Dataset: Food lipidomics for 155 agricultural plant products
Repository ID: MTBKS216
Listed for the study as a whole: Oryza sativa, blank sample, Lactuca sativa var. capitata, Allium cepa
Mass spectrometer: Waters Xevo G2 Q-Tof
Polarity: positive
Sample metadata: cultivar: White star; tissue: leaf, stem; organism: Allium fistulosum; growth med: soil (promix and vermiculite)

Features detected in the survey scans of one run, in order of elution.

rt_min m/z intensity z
3.69 1463.9900 6.7e2 -
3.72 846.5887 1.2e3 -
3.76 1475.0297 7.9e2 -
3.76 1535.0403 3.4e2 -
3.80 1463.0325 1.5e3 -
3.80 1460.0057 1.3e3 -
3.80 781.3935 1.2e3 -
3.83 1476.0261 1.6e3 -
3.83 690.5112 1.6e3 -
3.83 1501.0401 1.2e3 -
3.90 905.5776 1.1e3 -
3.90 761.5345 9.6e2 -
3.97 1464.0449 1.5e3 -
3.97 1527.1086 1.3e3 -
3.97 1543.0874 1.0e3 -
4.02 764.5561 8.5e2 -
4.05 851.6040 4.2e2 -
4.09 903.5606 1.4e3 -
4.09 919.5453 9.4e2 -
4.09 995.5816 5.9e2 -
4.09 804.5602 5.0e2 -
4.15 1529.1257 6.7e2 -
4.15 680.5192 5.7e2 -
4.15 1507.0974 4.9e2 -
4.19 184.0740 1.2e3 -
4.23 1503.1067 1.6e3 -
4.23 948.6401 1.6e3 -
4.23 1537.1057 1.2e3 -
4.23 948.6742 8.8e2 -
4.27 888.6285 1.1e3 -
4.27 1448.0693 9.5e2 -
4.30 784.7244 1.3e3 -
4.30 826.5860 4.8e2 -
4.30 1546.1035 4.7e2 -
4.33 672.5998 1.6e3 -
4.33 1528.1116 1.2e3 -
4.33 792.5630 7.7e2 -
4.33 413.7999 4.2e2 -
4.37 1513.0900 6.1e2 -
4.37 188.9624 4.9e2 -
4.40 437.4212 4.3e2 -
4.44 621.5266 1.5e3 -
4.48 905.5758 1.5e3 -
4.51 714.5027 1.1e3 -
4.51 454.4696 1.1e3 -
4.51 868.6407 5.9e2 -
4.51 691.5155 3.4e2 -
4.55 597.4878 8.2e2 -
4.55 920.5418 6.9e2 -
4.55 190.9587 6.8e2 -
4.55 947.5859 5.5e2 -
4.58 919.5560 1.1e3 -
4.58 818.6389 9.8e2 -
4.58 786.4035 5.3e2 -
4.58 897.6824 3.0e2 -
4.61 1531.1507 1.6e3 -
4.61 188.9593 5.8e2 -
4.61 149.9289 4.2e2 -
4.63 808.5698 1.7e3 -
4.63 809.5873 1.3e3 -
4.63 764.5972 7.1e2 -
4.63 715.5011 3.5e2 -
4.63 1542.1634 3.1e2 -
4.65 845.6402 1.1e3 -
4.65 1007.6573 9.7e2 -
4.65 801.6419 8.4e2 -
4.65 680.5911 5.1e2 -
4.65 961.6075 4.0e2 -
4.68 688.4884 7.9e2 -
4.68 766.6334 3.4e2 -
4.68 977.6005 3.1e2 -
4.68 207.1622 2.9e2 -
4.71 749.6197 1.4e3 -
4.71 149.0238 6.6e2 -
4.71 469.4766 3.7e2 -
4.71 797.5817 3.1e2 -
4.74 920.5654 6.2e2 -
4.78 629.4447 9.3e2 -
4.78 747.6027 5.3e2 -
4.78 603.5361 4.7e2 -
4.78 612.5912 3.3e2 -
4.78 171.1518 3.2e2 -
4.81 748.6277 1.6e3 -
4.81 429.3707 1.2e3 -
4.81 648.5668 1.1e3 -
4.81 839.6406 5.4e2 -
4.81 190.9621 4.8e2 -
4.81 598.5430 4.6e2 -
4.81 962.5902 4.3e2 -
4.85 748.6127 1.6e3 -
4.85 477.4661 1.2e3 -
4.85 147.9323 7.9e2 -
4.85 779.5366 4.5e2 -
4.85 666.6303 4.1e2 -
4.88 568.4253 6.2e2 -
4.88 188.9560 5.2e2 -
4.88 816.5818 4.4e2 -
4.88 715.5095 4.1e2 -
4.88 279.1581 3.6e2 -
4.92 378.3295 1.1e3 -
